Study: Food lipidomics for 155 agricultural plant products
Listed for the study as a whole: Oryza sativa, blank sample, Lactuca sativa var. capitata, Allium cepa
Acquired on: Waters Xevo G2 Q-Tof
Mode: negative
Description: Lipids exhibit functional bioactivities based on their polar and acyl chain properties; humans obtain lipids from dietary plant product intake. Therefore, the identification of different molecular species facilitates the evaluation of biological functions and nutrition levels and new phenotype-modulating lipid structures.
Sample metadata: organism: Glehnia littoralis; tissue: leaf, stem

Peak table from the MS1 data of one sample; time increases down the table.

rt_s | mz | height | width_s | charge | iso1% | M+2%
600 | 157.935 | 3.0e2 | 3 | - | - | -
600 | 696.472 | 2.5e2 | 3 | - | - | -
600 | 300.210 | 2.4e2 | 3 | - | - | -
600 | 695.457 | 5.0e2 | 5 | - | - | -
600 | 159.975 | 2.0e2 | 1 | - | - | -
600 | 239.131 | 2.0e2 | 2 | - | - | -
601 | 937.530 | 3.1e2 | 3 | 1 | 71 | -
601 | 432.627 | 2.0e2 | 5 | - | - | -
601 | 110.036 | 2.0e2 | 3 | - | - | -
601 | 138.020 | 2.3e2 | 2 | - | - | -
601 | 261.889 | 2.6e2 | 2 | - | - | -
601 | 319.222 | 2.4e2 | 3 | - | - | -
601 | 162.840 | 1.8e2 | 4 | - | - | -
601 | 320.719 | 4.6e2 | 2 | - | - | -
601 | 106.042 | 3.3e2 | 2 | - | - | -
602 | 137.007 | 2.9e2 | 1 | - | - | -
602 | 322.716 | 4.3e2 | 2 | - | - | -
602 | 146.966 | 3.0e2 | 4 | - | - | -
602 | 263.891 | 2.3e2 | 2 | - | - | -
602 | 221.836 | 2.3e2 | 2 | - | - | -
602 | 124.051 | 3.4e2 | 2 | - | - | -
602 | 700.493 | 2.7e2 | 2 | - | - | -
602 | 101.933 | 2.2e2 | 4 | - | - | -
603 | 123.057 | 4.5e2 | 1 | - | - | -
603 | 127.051 | 3.8e2 | 2 | - | - | -
603 | 159.973 | 3.7e2 | 1 | - | - | -
603 | 320.717 | 4.9e2 | 2 | - | - | -
603 | 136.052 | 2.0e2 | 4 | - | - | -
604 | 673.475 | 2.4e2 | 2 | - | - | -
604 | 344.189 | 2.1e2 | 3 | - | - | -
604 | 122.026 | 6.4e2 | 2 | - | - | -
604 | 160.893 | 3.3e2 | 2 | - | - | -
604 | 121.038 | 2.4e2 | 2 | - | - | -
605 | 142.883 | 5.6e2 | 4 | - | - | -
605 | 162.896 | 2.1e2 | 2 | - | - | -
605 | 300.203 | 4.0e2 | 3 | - | - | -
605 | 159.976 | 4.0e2 | 2 | - | - | -
605 | 699.486 | 2.7e2 | 3 | - | - | -
605 | 324.712 | 3.2e2 | 2 | - | - | -
605 | 320.715 | 5.8e2 | 4 | - | - | -
